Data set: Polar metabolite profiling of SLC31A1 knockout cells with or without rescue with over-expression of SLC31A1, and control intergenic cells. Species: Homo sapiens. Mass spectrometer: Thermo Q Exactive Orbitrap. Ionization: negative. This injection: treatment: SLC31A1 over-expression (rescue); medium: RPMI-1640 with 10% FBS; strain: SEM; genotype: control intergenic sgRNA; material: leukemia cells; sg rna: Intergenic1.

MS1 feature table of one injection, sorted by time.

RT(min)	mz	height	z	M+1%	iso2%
11.89	143.016	4.5e5	-	-	-
11.89	351.019	3.9e5	-	-	-
11.89	275.022	3.9e5	-	-	-
11.89	370.993	3.8e5	-	-	-
11.89	137.036	3.7e5	-	-	-
11.89	427.054	3.7e5	-	-	-
11.89	340.982	3.6e5	-	-	-
11.89	292.036	3.2e5	-	-	-
11.92	100.988	2.8e6	-	-	-
11.92	396.047	1.5e6	-	-	-
11.92	198.934	1.4e6	-	-	-
11.92	381.029	4.9e5	1	26	-
11.92	228.945	3.5e5	-	-	-
11.94	411.040	3.7e5	-	-	-
11.95	205.016	1.9e6	-	-	-
11.95	614.150	1.5e6	1	16	10
11.95	304.996	1.5e6	1	14	-
11.95	280.961	1.1e6	-	-	-
11.95	617.153	9.9e5	1	20	-
11.95	358.939	6.4e5	-	-	-
11.95	452.083	5.8e5	1	8	-
11.95	304.000	4.8e5	-	-	-
11.95	349.022	4.5e5	-	-	-
11.95	633.129	3.8e5	1	36	11
11.95	235.027	3.8e5	-	-	-
11.95	319.012	3.6e5	-	-	-
11.95	667.066	3.6e5	1	45	45
11.95	308.073	3.6e5	-	-	-
11.95	471.007	3.3e5	-	-	-
11.95	245.011	3.2e5	-	-	-
11.97	246.990	3.4e6	1	7	-
11.97	232.015	1.1e6	-	-	-
11.97	305.069	1.8e6	2	34	-
11.97	310.972	1.3e6	-	-	-
11.97	263.022	1.1e6	1	10	-
11.97	245.994	8.2e5	-	-	-
11.97	203.001	6.4e5	-	-	-
11.97	215.001	5.3e5	-	-	-
11.97	200.953	5.0e5	-	-	-
11.97	158.010	4.6e5	-	-	-
11.97	161.026	4.6e5	-	-	-
11.97	204.020	3.9e5	-	-	-
11.97	153.991	3.8e5	-	-	-
11.97	306.571	3.2e5	-	-	-
11.99	588.076	6.0e5	-	-	-
12.00	88.991	1.1e6	-	-	-
12.00	200.965	9.4e5	-	-	-
12.00	388.949	9.1e5	1	21	-
12.00	188.913	6.8e5	-	-	-
12.00	333.928	6.4e5	-	-	-
12.00	290.997	6.1e5	-	-	-
12.00	380.975	4.0e5	-	-	-
12.03	204.980	3.3e6	-	-	-
12.03	376.895	2.6e6	1	15	10
12.03	221.939	1.6e6	-	-	-
12.03	299.917	1.5e6	1	26	-
12.03	110.970	1.4e6	-	-	-
12.03	300.914	1.3e6	-	-	-
12.03	128.968	1.1e6	-	-	-
12.03	226.932	1.0e6	-	-	-
12.03	131.999	1.0e6	-	-	-
12.03	115.921	8.0e5	-	-	-
12.03	203.983	7.6e5	-	-	-
12.03	114.984	7.0e5	-	-	-
12.03	292.961	5.3e5	-	-	-
12.03	173.926	4.1e5	-	-	-
12.03	149.954	3.9e5	-	-	-
12.03	334.023	3.7e5	-	-	-
12.03	277.017	3.1e5	-	-	-
12.03	244.895	3.1e5	1	29	-
12.05	282.957	3.7e6	-	-	-
12.05	100.934	2.4e6	-	-	-
12.05	243.895	2.1e6	-	-	-
12.05	155.916	1.6e6	-	-	-
12.05	264.947	1.4e6	-	-	-
12.05	138.988	9.1e5	-	-	-
12.05	510.958	7.0e5	1	18	-
12.05	99.926	7.0e5	-	-	-
12.05	332.007	5.7e5	-	-	-
12.05	202.942	3.6e5	-	-	-
12.05	236.969	3.5e5	-	-	-
12.05	263.950	3.4e5	-	-	-
12.05	186.969	3.2e5	-	-	-
12.08	594.927	3.0e6	1	26	15
12.08	209.976	2.5e6	-	-	-
12.08	290.947	1.3e6	-	-	-
12.08	192.962	1.0e6	-	-	-
12.08	281.961	9.7e5	-	-	-
12.08	314.946	8.9e5	1	12	-
12.08	261.006	6.2e5	-	-	-
12.08	616.907	4.7e5	1	27	38
12.08	272.936	4.5e5	-	-	-
12.08	422.039	4.0e5	1	8	-
12.08	313.950	4.0e5	-	-	-
12.08	261.073	3.9e5	-	-	-
12.08	292.887	3.4e5	-	-	-
12.08	162.041	3.1e5	-	-	-
12.11	251.962	3.3e6	2	26	-
12.11	289.949	1.7e6	1	19	-
12.11	402.996	1.4e6	1	14	-
12.11	88.985	6.4e5	-	-	-
12.11	111.020	5.9e5	-	-	-
12.11	522.942	4.3e5	1	21	22
12.11	88.992	3.7e5	-	-	-
12.11	304.925	3.5e5	-	-	-
12.11	101.934	3.1e5	-	-	-
12.11	347.921	3.1e5	-	-	-
12.13	269.943	1.5e6	-	-	-
12.13	392.905	5.5e5	1	22	-
12.13	365.931	5.0e5	-	-	-
12.13	366.928	2.1e6	1	22	10
12.13	234.026	1.3e6	-	-	-
12.13	348.917	1.2e6	-	-	-
12.13	350.042	9.6e5	-	-	-
12.13	198.954	8.3e5	-	-	-
12.13	271.939	6.6e5	-	-	-
12.13	197.977	6.3e5	-	-	-
12.13	392.924	6.2e5	-	-	-
12.13	588.935	5.3e5	-	-	-
12.13	211.972	5.1e5	-	-	-
12.13	333.028	5.1e5	-	-	-
12.13	352.042	5.0e5	1	22	-
12.13	272.919	4.8e5	-	-	-
12.13	252.960	4.5e5	-	-	-
12.13	493.948	4.5e5	2	46	-
12.15	394.986	3.1e5	-	-	-
12.16	442.018	1.5e6	1	13	1
12.16	398.968	3.5e5	-	-	-
12.18	351.038	3.3e6	-	-	-
12.19	171.911	1.5e6	-	-	-
12.19	369.049	9.9e5	1	15	-
12.19	279.036	3.3e5	-	-	-
12.21	194.928	3.0e6	-	-	-
12.21	196.886	2.3e6	-	-	-
12.21	231.015	1.1e6	-	-	-
12.21	193.035	9.2e5	-	-	-
12.21	170.994	4.5e5	-	-	-
12.21	118.942	4.2e5	-	-	-
12.21	379.033	3.6e5	1	8	-
12.21	287.005	3.3e5	-	-	-
12.21	98.956	3.3e5	-	-	-
12.23	492.933	2.5e6	1	21	16
12.24	338.989	2.6e6	1	7	-
12.24	138.971	6.2e5	-	-	-
12.24	290.968	5.1e5	-	-	-
12.24	117.997	4.8e5	-	-	-
12.24	252.915	4.7e5	-	-	-
12.24	191.011	4.5e5	-	-	-
12.24	216.909	3.8e5	-	-	-
12.26	345.928	5.5e5	1	25	-
12.27	186.004	1.7e6	-	-	-
12.27	85.030	1.2e6	-	-	-
12.27	184.955	8.0e5	-	-	-
12.27	353.900	3.2e5	-	-	-
12.27	168.984	3.2e5	-	-	-
12.29	273.943	3.9e5	-	-	-
12.29	212.989	3.8e5	-	-	-
12.32	371.975	3.2e6	-	-	-
12.32	450.949	1.3e6	1	20	-
12.32	142.015	8.4e5	-	-	-
12.32	449.952	3.1e5	-	-	-
12.32	175.025	3.1e5	-	-	-
12.35	293.998	2.8e6	-	-	-
12.35	494.891	2.5e6	1	30	13
12.35	96.978	1.2e6	-	-	-
12.35	257.982	9.9e5	-	-	-
12.35	177.004	9.0e5	-	-	-
12.35	191.012	6.5e5	-	-	-
12.35	197.996	5.3e5	-	-	-
12.35	154.003	4.1e5	-	-	-
12.35	217.016	3.7e5	-	-	-
12.40	503.947	1.8e6	1	25	16
12.40	280.978	5.2e5	-	-	-
12.42	369.000	3.8e5	-	-	-
12.43	207.015	2.1e6	1	10	-
12.43	521.958	5.9e5	1	27	26
12.43	358.956	4.9e5	1	6	-
12.43	260.475	3.8e5	-	-	-
12.43	365.994	3.2e5	-	-	-
12.43	252.468	3.2e5	-	-	-
12.45	309.992	7.2e5	-	-	-
12.46	310.989	2.8e6	1	8	4
12.46	251.470	2.3e6	2	19	-
12.46	163.025	1.8e6	-	-	-
12.46	388.967	1.6e6	1	13	6
12.46	249.025	1.6e6	-	-	-
12.46	205.035	9.4e5	-	-	-
12.46	154.015	5.4e5	-	-	-
12.46	143.916	3.1e5	-	-	-
12.48	394.939	3.8e5	-	-	-
12.48	197.977	9.0e5	-	-	-
12.48	248.041	5.8e5	1	14	-
12.48	134.895	5.3e5	-	-	-
12.48	604.071	5.1e5	1	19	-
12.48	387.970	4.0e5	-	-	-
12.48	321.047	3.2e5	-	-	-
12.51	790.939	1.1e6	1	36	35
12.54	76.970	2.8e6	-	-	-
12.54	337.042	2.2e6	1	10	4
12.54	215.020	1.3e6	1	12	-
12.54	154.003	5.3e5	-	-	-
12.54	166.054	4.6e5	-	-	-
12.54	213.999	4.0e5	-	-	-
12.54	233.030	3.4e5	-	-	-
12.59	135.030	2.7e6	-	-	-
12.59	245.039	9.2e5	-	-	-
12.59	304.079	6.1e5	1	5	-
12.59	394.993	4.5e5	-	-	-
12.59	295.885	3.8e5	-	-	-
12.61	461.905	3.7e5	-	-	-
12.62	153.990	9.0e5	-	-	-
12.62	274.881	8.0e5	-	-	-
12.62	154.003	6.9e5	-	-	-
12.62	196.903	6.6e5	-	-	-
12.62	351.861	4.0e5	-	-	-
12.62	153.988	3.4e5	-	-	-
12.64	116.929	3.7e6	-	-	-
12.64	76.970	3.2e6	-	-	-
12.64	195.906	2.8e6	-	-	-
12.64	192.911	8.4e5	-	-	-
12.67	362.994	1.5e6	-	-	-
12.67	286.920	1.4e6	1	11	-
12.67	197.978	1.2e6	-	-	-
12.67	198.986	9.0e5	-	-	-
12.70	273.883	1.8e6	1	10	-
12.70	350.861	1.3e6	-	-	-
12.70	153.991	9.8e5	-	-	-
12.70	270.889	4.4e5	-	-	-
12.70	307.031	3.0e5	1	18	-
12.73	154.997	9.6e5	-	-	-
12.73	245.972	3.2e5	-	-	-
12.75	288.918	7.3e5	-	-	-
12.75	299.908	4.6e5	-	-	-
12.75	427.941	3.7e5	-	-	-
12.78	458.903	3.8e6	-	-	-
12.78	154.966	1.5e6	-	-	-
12.78	125.002	8.5e5	-	-	-
12.78	229.959	6.5e5	-	-	-
12.78	122.991	6.2e5	-	-	-
12.78	388.946	4.6e5	-	-	-
12.78	183.005	4.3e5	-	-	-
12.78	154.994	4.2e5	-	-	-
12.81	108.004	3.0e6	1	7	6
12.81	460.901	2.0e6	-	-	-
12.81	197.979	1.6e6	-	-	-
12.81	153.990	1.1e6	-	-	-
12.81	198.986	9.8e5	-	-	-
12.81	154.003	8.5e5	-	-	-
12.81	110.991	6.1e5	-	-	-
12.81	156.001	5.7e5	-	-	-
12.81	289.021	5.3e5	1	13	13
12.81	295.918	4.9e5	-	-	-
12.83	125.007	1.3e6	-	-	-
12.83	136.994	1.3e6	-	-	-
12.83	96.978	1.2e6	-	-	-
12.83	257.982	8.9e5	1	14	9
12.83	219.969	7.6e5	-	-	-
12.83	169.008	4.0e5	-	-	-
12.86	151.994	1.3e6	-	-	-
12.86	197.996	1.1e6	-	-	-
12.86	219.015	1.0e6	-	-	-
12.86	213.982	9.9e5	-	-	-
12.86	135.986	7.7e5	-	-	-
12.86	125.995	7.1e5	-	-	-
12.86	459.907	6.9e5	-	-	-
12.89	154.004	8.8e5	-	-	-
12.94	337.042	1.2e6	1	10	1
12.94	295.031	1.0e6	-	-	-
13.00	512.956	1.1e6	1	19	-
13.02	172.918	5.3e5	-	-	-
13.02	84.009	3.5e5	-	-	-
13.05	189.004	1.7e6	1	7	-
13.05	100.934	4.8e5	-	-	-
13.08	271.473	1.6e6	-	-	-
13.08	265.020	6.2e5	1	7	-
13.08	565.934	3.6e5	1	32	20
13.08	442.018	3.4e5	1	17	-
13.13	579.028	5.0e5	1	20	5
13.16	118.987	4.1e5	-	-	-
13.18	256.955	6.0e5	1	10	-
13.19	105.019	2.0e6	-	-	-
13.19	247.010	1.9e6	1	10	-
13.19	138.965	3.4e5	-	-	-
13.27	105.019	1.8e6	-	-	-
13.27	313.998	4.8e5	-	-	-
13.29	137.036	4.7e5	-	-	-
13.38	163.025	5.3e5	-	-	-
13.40	96.978	1.5e6	-	-	-
13.40	282.994	1.1e6	-	-	-
13.40	231.015	7.1e5	-	-	-
13.40	159.030	6.3e5	-	-	-
13.40	226.000	3.8e5	-	-	-
13.43	95.980	2.2e6	-	-	-
13.43	288.950	4.8e5	-	-	-
13.46	204.999	5.7e5	-	-	-
13.48	247.010	9.0e5	1	10	-
13.48	213.004	3.1e5	-	-	-
13.51	76.970	3.2e6	-	-	-
13.51	96.978	1.4e6	-	-	-
13.51	360.971	3.5e5	-	-	-
13.51	281.997	3.1e5	1	14	23
13.53	301.021	7.0e5	1	13	-
13.54	348.030	9.1e5	1	19	-
13.54	313.004	5.0e5	-	-	-
13.58	303.036	3.2e5	1	16	13
13.59	130.015	6.1e5	-	-	-
13.59	153.113	5.8e5	-	-	-
13.59	145.098	4.2e5	-	-	-
13.59	161.009	4.1e5	-	-	-
13.62	201.999	7.1e5	-	-	-
13.62	110.025	4.8e5	-	-	-
13.62	173.009	4.4e5	-	-	-
13.65	373.043	3.7e5	1	13	-
13.67	96.978	1.4e6	-	-	-
13.67	277.020	6.5e5	-	-	-
13.67	187.966	4.7e5	-	-	-
13.67	215.997	3.9e5	-	-	-
13.70	76.970	3.3e6	-	-	-
13.70	502.015	1.7e6	1	22	8
13.70	241.055	7.0e5	1	10	-
13.70	501.018	3.9e5	-	-	-
13.73	342.045	2.2e6	1	13	3
13.73	424.037	1.7e6	1	17	3
13.73	110.025	8.5e5	-	-	-
13.73	159.528	4.1e5	-	-	-
13.73	386.009	3.1e5	1	22	-
13.75	289.020	4.6e5	-	-	-
13.75	663.116	4.1e5	1	34	11
13.75	216.051	1.0e6	-	-	-
13.75	364.027	7.1e5	-	-	-
13.75	284.041	6.3e5	1	11	-
13.75	320.082	4.6e5	-	-	-
13.75	328.048	4.2e5	-	-	-
13.75	423.041	3.9e5	-	-	-
13.77	287.005	3.9e5	1	13	-
13.78	320.078	3.5e5	-	-	-
13.81	145.014	5.6e5	-	-	-
13.86	96.985	4.4e5	-	-	-
13.89	166.054	4.0e5	-	-	-
13.92	259.010	7.7e5	1	11	-
13.92	139.975	3.8e5	-	-	-
13.97	135.030	1.8e6	-	-	-
14.08	174.955	3.2e5	-	-	-
14.12	313.931	8.3e5	-	-	-
14.13	131.083	2.4e6	1	6	-
14.13	154.947	1.4e6	-	-	-
14.13	235.954	9.1e5	-	-	-
14.13	117.929	6.9e5	-	-	-
14.13	237.125	5.9e5	-	-	-
14.13	178.060	3.5e5	-	-	-
14.16	76.970	3.2e6	-	-	-
14.16	183.113	2.8e6	-	-	-
14.16	174.108	9.3e5	-	-	-
14.16	195.086	9.3e5	1	8	-
14.16	232.925	9.2e5	-	-	-
14.16	369.199	7.9e5	1	16	-
14.16	173.957	5.3e5	1	14	-
14.18	105.019	1.4e6	-	-	-
14.18	235.079	3.3e5	-	-	-
14.24	80.965	8.1e5	-	-	-
14.24	112.004	4.6e5	-	-	-
14.24	138.094	3.8e5	-	-	-
14.37	258.921	5.8e5	-	-	-
14.37	294.179	3.2e5	1	14	-
14.40	100.986	7.2e5	-	-	-
14.40	146.966	5.7e5	-	-	-
14.45	95.980	2.2e6	-	-	-
14.45	96.978	1.6e6	-	-	-
14.51	347.026	1.5e6	1	15	-
14.54	138.020	1.4e6	-	-	-
14.56	76.970	3.4e6	-	-	-
14.59	301.020	4.9e5	-	-	-
14.64	213.999	3.8e5	-	-	-
14.67	274.881	1.8e6	-	-	-
14.67	105.019	1.3e6	-	-	-
14.67	442.933	4.3e5	-	-	-
14.70	95.980	2.1e6	-	-	-
14.70	135.030	1.4e6	-	-	-
14.70	194.915	3.1e5	-	-	-
14.73	216.854	4.0e5	-	-	-
14.73	114.934	3.2e5	-	-	-
14.75	350.861	3.2e6	-	-	-
14.75	196.903	1.7e6	-	-	-
14.78	192.911	2.0e6	-	-	-
14.81	351.861	8.2e5	-	-	-
14.89	149.009	7.7e5	-	-	-
14.89	154.015	3.5e5	-	-	-
14.94	95.980	2.2e6	-	-	-
14.94	105.019	1.2e6	-	-	-
14.94	112.937	5.0e5	-	-	-
14.97	196.910	4.8e5	-	-	-
15.00	309.916	3.5e5	-	-	-
15.05	105.019	1.1e6	-	-	-
15.08	270.889	9.9e5	-	-	-
15.08	428.839	5.3e5	-	-	-
15.13	76.970	3.3e6	-	-	-
15.13	138.020	1.3e6	-	-	-
15.13	80.965	7.2e5	-	-	-
15.13	146.966	6.5e5	-	-	-
15.16	198.004	6.7e5	-	-	-
